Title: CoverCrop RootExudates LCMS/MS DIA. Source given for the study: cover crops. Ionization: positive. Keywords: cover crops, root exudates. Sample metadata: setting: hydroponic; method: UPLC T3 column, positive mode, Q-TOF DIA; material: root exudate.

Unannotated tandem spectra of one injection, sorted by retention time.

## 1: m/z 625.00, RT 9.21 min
strong, > 10 %: 201.0472 279.0947 351.1310 357.1479 357.2601 358.1512 376.1804 392.1579 410.1311 439.2314 523.2524 525.2679 611.3066. weak, ≤ 10 %: 210.0865 269.2088 313.2364 352.1347 377.1841 393.1606 401.1946 408.1302 440.2356 445.3144 489.3404 524.2565 529.2421 533.3671 597.3506.

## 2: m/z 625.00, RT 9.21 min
strong, > 10 %: 201.0470 279.0938 351.1308 357.1475 357.2591 358.1509 376.1805 392.1573 410.1308 439.2310 523.2526 525.2676 611.3033. weak, ≤ 10 %: 210.0870 269.2078 352.1343 359.1479 377.1836 379.2111 401.1944 408.1299 412.1256 440.2346 445.3145 489.3409 524.2563 529.2422 597.3499.

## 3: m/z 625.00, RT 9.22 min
strong, > 10 %: 201.0471 269.2087 279.0942 351.1306 357.1477 357.2585 358.1508 376.1796 392.1573 410.1313 439.2311 523.2526 525.2690 611.3037. weak, ≤ 10 %: 210.0869 352.1340 359.1480 373.1231 379.2119 408.1295 412.1260 413.1947 440.2348 445.3121 489.3399 529.2424 533.3671 597.3499.

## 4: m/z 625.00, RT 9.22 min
strong, > 10 %: 201.0474 269.2088 279.0942 351.1316 357.1482 357.2609 358.1523 376.1802 392.1584 410.1327 439.2321 523.2523 525.2685. weak, ≤ 10 %: 81.0704 84.9596 91.0546 95.0859 100.0758 210.0871 352.1351 379.2150 408.1307 413.1947 440.2353 489.3409 529.2424 597.3519 611.3065.

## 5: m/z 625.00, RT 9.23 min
strong, > 10 %: 201.0470 269.2090 279.0938 351.1307 357.1475 357.2598 358.1507 376.1792 392.1572 410.1303 413.1944 439.2307 523.2519 525.2671 611.3042. weak, ≤ 10 %: 210.0863 352.1340 359.1456 379.2123 408.1287 412.1264 440.2348 445.3150 489.3407 524.2556 529.2418 533.3665 597.3513.

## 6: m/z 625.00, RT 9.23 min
strong, > 10 %: 201.0469 279.0941 351.1306 357.1474 357.2600 358.1507 376.1801 392.1571 410.1303 413.1937 439.2310 523.2522 525.2665 611.3047. weak, ≤ 10 %: 210.0876 269.2083 309.2793 352.1341 371.2408 379.2128 408.1293 412.1255 445.3139 489.3380 524.2548 529.2419 533.3673 597.3495.

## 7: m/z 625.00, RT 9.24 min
strong, > 10 %: 201.0467 279.0944 351.1303 357.1478 357.2607 358.1506 371.2404 376.1800 392.1570 410.1309 413.1938 439.2312 523.2521 524.2557 525.2674 611.3053. weak, ≤ 10 %: 210.0876 309.2789 319.2251 352.1331 358.2649 401.2889 408.1301 412.1263 415.2091 445.3142 489.3414 533.3668.

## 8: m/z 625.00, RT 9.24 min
strong, > 10 %: 201.0474 279.0949 309.2794 351.1305 357.1475 357.2605 358.1507 371.2401 376.1792 392.1569 401.2872 410.1306 413.1937 415.2090 439.2310 523.2520 524.2555 525.2659 533.3671 611.3047. weak, ≤ 10 %: 210.0865 319.2266 352.1347 358.2645 408.1295 414.1964 445.3143 489.3407.

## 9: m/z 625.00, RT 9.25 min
strong, > 10 %: 201.0470 251.1441 279.0941 309.2800 351.1306 357.1477 357.2610 358.1512 358.2642 371.2407 376.1796 392.1574 401.2874 410.1312 413.1942 415.2098 439.2307 523.2518 524.2554 525.2667 533.3666 611.3042. weak, ≤ 10 %: 165.0703 195.1169 319.2267 352.1343 416.2126 489.3395.

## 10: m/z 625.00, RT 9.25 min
strong, > 10 %: 201.0469 251.1434 279.0933 309.2787 351.1304 357.1475 357.2609 358.1510 358.2648 371.2402 376.1795 392.1568 401.2877 410.1295 413.1941 415.2094 416.2126 439.2307 523.2517 524.2562 525.2656 611.3035. weak, ≤ 10 %: 165.0700 195.1171 319.2272 352.1347 489.3395 533.3671.

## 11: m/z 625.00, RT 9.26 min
strong, > 10 %: 165.0710 195.1168 201.0469 251.1434 279.0930 351.1305 357.1470 357.2607 358.1513 358.2648 371.2401 376.1799 392.1564 401.2873 410.1296 413.1940 415.2094 416.2136 439.2306 523.2514 524.2557 525.2654 611.3035. weak, ≤ 10 %: 352.1328 402.2907 489.3388 533.3659 577.3929.

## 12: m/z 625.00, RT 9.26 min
strong, > 10 %: 165.0706 195.1178 201.0473 251.1442 279.0938 351.1306 357.1476 357.2612 358.1512 358.2650 376.1800 392.1579 401.2879 402.2914 410.1309 413.1945 415.2095 416.2131 439.2311 523.2522 524.2556 525.2670 611.3062. weak, ≤ 10 %: 279.1390 352.1337 371.2396 489.3414 577.3926.

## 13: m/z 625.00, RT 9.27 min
strong, > 10 %: 158.1548 195.1170 201.0470 251.1438 279.0938 313.2354 351.1302 355.1539 357.1475 357.2612 358.1509 358.2649 376.1799 392.1571 401.2878 402.2912 410.1299 413.1945 415.2097 416.2128 439.2315 523.2522 524.2555 525.2661 577.3921 611.3038. weak, ≤ 10 %: 165.0702 352.1342.

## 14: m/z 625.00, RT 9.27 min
strong, > 10 %: 158.1543 195.1179 201.0470 251.1442 279.0939 313.2355 351.1307 355.1529 357.1475 357.2609 358.1508 376.1797 392.1572 401.2877 410.1307 413.1935 415.2094 416.2130 439.2321 523.2523 524.2563 525.2665 577.3932 611.3036. weak, ≤ 10 %: 165.0706 352.1339 358.2643 402.2909.

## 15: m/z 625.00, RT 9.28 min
strong, > 10 %: 158.1544 201.0469 251.1433 279.0937 313.2359 314.2394 351.1307 355.1524 357.1477 357.2610 358.1518 376.1803 392.1572 401.2878 413.1942 415.2097 416.2134 439.2322 523.2522 524.2555 525.2667 577.3928 611.3041. weak, ≤ 10 %: 195.1177 352.1342 402.2918 410.1309 533.3669.

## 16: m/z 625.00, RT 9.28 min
strong, > 10 %: 158.1544 313.2355 314.2390 351.1307 357.1476 357.2594 401.2878 415.2093 523.2521. weak, ≤ 10 %: 195.1171 201.0469 240.2326 251.1429 279.0947 352.1344 355.1534 358.1510 376.1799 392.1570 402.2917 410.1301 413.1934 416.2122 524.2549 525.2653 533.3668 577.3918 611.3041.

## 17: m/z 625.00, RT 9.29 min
strong, > 10 %: 158.1541 313.2357 314.2394 351.1307 357.1477 401.2878 415.2096 523.2521. weak, ≤ 10 %: 201.0473 240.2334 251.1434 279.0940 352.1348 355.1529 357.2591 358.1502 376.1797 392.1574 402.2912 410.1300 416.2126 445.3146 524.2554 525.2651 533.3661 577.3926 611.3049 621.4187.

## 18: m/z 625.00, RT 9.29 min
strong, > 10 %: 313.2359 314.2391 351.1310 357.1477 401.2879 415.2100 523.2524. weak, ≤ 10 %: 158.1543 201.0468 251.1442 279.0944 352.1342 358.1514 376.1797 392.1579 402.2910 410.1302 416.2131 445.3144 524.2563 525.2634 577.3932 611.3052 621.4199.

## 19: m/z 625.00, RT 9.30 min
strong, > 10 %: 313.2360 314.2391 351.1305 357.1476 401.2878 523.2520. weak, ≤ 10 %: 158.1541 201.0468 358.1512 376.1796 392.1571 402.2915 410.1312 415.2095 445.3136 524.2560 611.3044 621.4183.

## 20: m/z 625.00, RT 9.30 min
strong, > 10 %: 313.2362 314.2392 351.1305 357.1475 401.2881 523.2522. weak, ≤ 10 %: 158.1544 201.0470 352.1340 358.1507 392.1578 402.2917 415.2095 415.2657 445.3139 446.3157 524.2556 611.3057 621.4186.

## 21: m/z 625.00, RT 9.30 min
strong, > 10 %: 313.2361 314.2392 351.1308 357.1476 401.2878 445.3138 523.2520. weak, ≤ 10 %: 133.0879 201.0475 279.0933 315.2410 358.1504 392.1567 402.2909 410.1302 415.2096 415.2669 446.3174 524.2550 611.3029 621.4183.

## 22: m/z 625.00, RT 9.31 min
strong, > 10 %: 313.2355 314.2383 351.1305 357.1473 401.2876 445.3138 523.2516. weak, ≤ 10 %: 133.0867 201.0470 279.0938 322.3103 352.1341 358.1506 358.3673 376.1797 392.1571 402.2908 410.1303 415.2092 415.2662 446.3164 524.2551 525.2660 577.3928 609.2899 611.3039 621.4175.

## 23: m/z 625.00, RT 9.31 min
strong, > 10 %: 313.2354 314.2386 351.1304 357.1469 401.2874 402.2906 445.3134 523.2515. weak, ≤ 10 %: 133.0855 201.0471 235.1694 262.1445 279.0931 322.3107 352.1337 358.1507 358.3680 392.1561 410.1292 415.2088 415.2659 446.3164 524.2545 525.2643 577.3905 609.2880 611.3037 621.4189.

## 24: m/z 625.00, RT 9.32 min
strong, > 10 %: 235.1696 262.1442 313.2355 314.2388 322.3109 351.1303 357.1474 401.2877 402.2910 415.2094 415.2667 445.3138 523.2515. weak, ≤ 10 %: 133.0871 179.1067 201.0466 277.1809 279.0943 352.1337 358.1509 358.3675 392.1571 423.2518 446.3170 524.2550 525.2651 609.2894 611.3038.

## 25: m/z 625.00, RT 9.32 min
strong, > 10 %: 179.1067 235.1696 262.1443 313.2353 322.3109 351.1305 357.1472 401.2874 402.2906 415.2090 445.3135 523.2518. weak, ≤ 10 %: 133.0881 201.0465 236.1729 246.1128 277.1801 279.0935 314.2390 358.1508 358.3683 392.1568 415.2656 423.2513 446.3161 524.2543 609.2898 611.3035.

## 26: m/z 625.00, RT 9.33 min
strong, > 10 %: 179.1068 235.1697 236.1732 246.1135 247.1199 262.1445 277.1807 313.2353 322.3109 351.1304 357.1475 358.1508 401.2876 402.2914 415.2100 445.3136 523.2520 611.3038. weak, ≤ 10 %: 105.0704 263.1474 314.2393 323.3142 357.2592 392.1573 415.2665 446.3173 524.2553 609.2877.

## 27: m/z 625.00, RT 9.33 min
strong, > 10 %: 179.1068 235.1695 236.1729 246.1130 247.1201 262.1442 263.1479 277.1799 313.2350 322.3105 351.1303 357.1473 357.2604 358.1513 392.1567 401.2875 402.2915 415.2100 445.3135 446.3167 489.3398 523.2515 611.3036. weak, ≤ 10 %: 105.0707 133.0877 161.0965 201.0468 609.2889.

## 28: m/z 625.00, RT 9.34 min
strong, > 10 %: 179.1070 235.1699 236.1733 246.1131 247.1204 262.1446 263.1479 277.1806 313.2356 322.3112 351.1306 357.1479 357.2614 358.1507 358.2656 392.1578 401.2881 445.3142 446.3171 489.3401 523.2526 611.3041. weak, ≤ 10 %: 105.0705 133.0869 161.0969 201.0472 402.2915 609.2898.

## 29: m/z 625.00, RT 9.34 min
strong, > 10 %: 179.1067 235.1697 262.1445 277.1802 313.2347 351.1308 357.1475 357.2613 358.2652 401.2877 445.3137 489.3399 611.3035. weak, ≤ 10 %: 89.0603 105.0706 133.0876 201.0471 236.1732 246.1129 247.1204 263.1475 322.3109 326.3785 358.1510 392.1577 446.3168 490.3427 523.2517.

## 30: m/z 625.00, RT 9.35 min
strong, > 10 %: 235.1699 262.1445 326.3785 357.1475 357.2621 358.2654 445.3140 489.3404. weak, ≤ 10 %: 89.0599 133.0870 179.1072 236.1729 246.1136 247.1203 263.1479 277.1809 313.2353 322.3113 324.3270 327.3817 351.1307 359.2681 401.2874 446.3174 490.3438 523.2524 605.1431 611.3047.

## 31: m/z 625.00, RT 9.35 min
strong, > 10 %: 326.3789 357.1472 357.2622 358.2659 445.3139 489.3407 605.1426. weak, ≤ 10 %: 89.0600 133.0873 179.1068 186.2219 235.1698 262.1447 277.1805 313.2346 324.3264 327.3819 351.1305 359.2676 446.3173 459.2925 490.3433 523.2524 606.1458 607.1391 611.3040.

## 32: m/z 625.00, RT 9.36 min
strong, > 10 %: 326.3788 357.2615 358.2660 445.3140 605.1426. weak, ≤ 10 %: 133.0867 235.1696 262.1447 327.3819 351.1304 357.1479 359.2668 446.3171 459.2933 489.3400 523.2521 606.1460 607.1395 611.3043.

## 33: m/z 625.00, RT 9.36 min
strong, > 10 %: 326.3786 357.2614 358.2661 445.3139 605.1426. weak, ≤ 10 %: 327.3816 351.1306 357.1473 446.3174 489.3404 606.1456 607.1395 611.3046.

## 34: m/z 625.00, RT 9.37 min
strong, > 10 %: 357.2620 358.2654 445.3140 605.1426. weak, ≤ 10 %: 326.3787 327.3819 357.1475 446.3173 489.3401 606.1459 607.1398.

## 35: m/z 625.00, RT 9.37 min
strong, > 10 %: 357.2616 358.2660 605.1422. weak, ≤ 10 %: 326.3784 357.1475 445.3139 489.3398 606.1453 607.1392.

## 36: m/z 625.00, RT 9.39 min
strong, > 10 %: 357.2620 358.2652 401.2879 415.2097 489.3401 533.3665 611.3044. weak, ≤ 10 %: 89.0601 133.0867 177.1124 251.1439 301.2162 324.3267 351.1303 357.1477 365.1365 402.2910 416.2134 445.3139 451.2316 490.3439 534.3694 578.6472 578.9825 593.3235 593.6580 605.1431 612.3083.

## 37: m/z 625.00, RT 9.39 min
strong, > 10 %: 133.0866 357.1476 357.2615 358.2653 365.1367 401.2877 402.2913 415.2096 489.3401 490.3439 533.3662 611.3044. weak, ≤ 10 %: 89.0600 301.2166 324.3264 351.1305 416.2126 445.3136 451.2311 534.3699 578.6479 578.9816 593.3243 593.6575 605.1429 607.9981 608.3333 612.3083.

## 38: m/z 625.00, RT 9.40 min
strong, > 10 %: 133.0867 357.2618 358.2654 365.1368 401.2881 402.2926 415.2100 451.2309 489.3405 490.3441 533.3670 611.3047. weak, ≤ 10 %: 89.0602 177.1126 324.3271 351.1310 357.1476 416.2128 503.3199 534.3700 577.3929 593.3250 593.6586 607.9995 608.3342 612.3091 622.6748 623.0090.

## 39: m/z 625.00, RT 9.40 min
strong, > 10 %: 357.2611 401.2876 402.2928 489.3400. weak, ≤ 10 %: 89.0600 133.0863 209.0970 210.1060 357.1468 358.2649 365.1368 415.2092 451.2307 490.3442 503.3195 533.3660 577.3926 607.9991 608.3336 611.3041 623.0080.

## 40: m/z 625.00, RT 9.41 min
strong, > 10 %: 401.2882 402.2924 489.3405. weak, ≤ 10 %: 133.0867 357.2616 403.2945 415.2097 451.2310 490.3441 533.3665 577.3928 611.3047.

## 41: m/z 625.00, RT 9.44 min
strong, > 10 %: 401.2881 402.2905 445.3140. weak, ≤ 10 %: 133.0865 403.2954 446.3176 533.3665 577.3929 621.4187.

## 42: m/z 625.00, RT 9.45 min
strong, > 10 %: 401.2881 402.2908 445.3142. weak, ≤ 10 %: 89.0600 133.0865 351.1311 357.1474 446.3186 533.3668 534.3702 577.3926 578.3960 621.4193.

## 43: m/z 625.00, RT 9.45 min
strong, > 10 %: 401.2877 445.3139 446.3175 577.3925. weak, ≤ 10 %: 89.0600 133.0863 177.1127 283.1758 351.1305 357.1473 402.2914 461.2877 533.3660 578.3964 621.4189.

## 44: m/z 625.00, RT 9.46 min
strong, > 10 %: 401.2878 445.3141 446.3180. weak, ≤ 10 %: 89.0600 133.0864 283.1758 351.1306 357.1476 402.2913 461.2875 533.3665 577.3928 578.3962 621.4190.

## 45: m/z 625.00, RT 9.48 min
strong, > 10 %: 445.3142 446.3175 489.3398. weak, ≤ 10 %: 133.0861 447.3202 490.3432 577.3920 621.4183.

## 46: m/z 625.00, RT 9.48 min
strong, > 10 %: 445.3141 446.3169 489.3403. weak, ≤ 10 %: 89.0601 133.0862 357.1473 447.3218 490.3462 577.3922 621.4188 622.4222.

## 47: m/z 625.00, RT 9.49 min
strong, > 10 %: 445.3130 446.3171 489.3395 490.3440 621.4185. weak, ≤ 10 %: 89.0600 133.0863 177.1124 327.2017 351.1299 357.1474 447.3220 491.3450 505.3138 577.3923 622.4222.

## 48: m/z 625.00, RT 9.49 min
strong, > 10 %: 445.3141 446.3169 489.3401 490.3441. weak, ≤ 10 %: 89.0600 133.0862 177.1126 327.2018 357.1475 467.3583 491.3451 505.3138 621.4188 622.4223.

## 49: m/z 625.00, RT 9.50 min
strong, > 10 %: 445.3139 489.3405 490.3439. weak, ≤ 10 %: 89.0600 133.0863 327.2017 446.3171 491.3452 505.3139 621.4188.

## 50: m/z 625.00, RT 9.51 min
strong, > 10 %: 489.3401 490.3438 533.3666. weak, ≤ 10 %: 89.0601 133.0863 327.2023 491.3460 505.3140 534.3701.

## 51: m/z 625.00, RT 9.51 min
strong, > 10 %: 489.3403 490.3441 533.3655. weak, ≤ 10 %: 89.0600 133.0863 327.2021 491.3465 505.3141 534.3681.
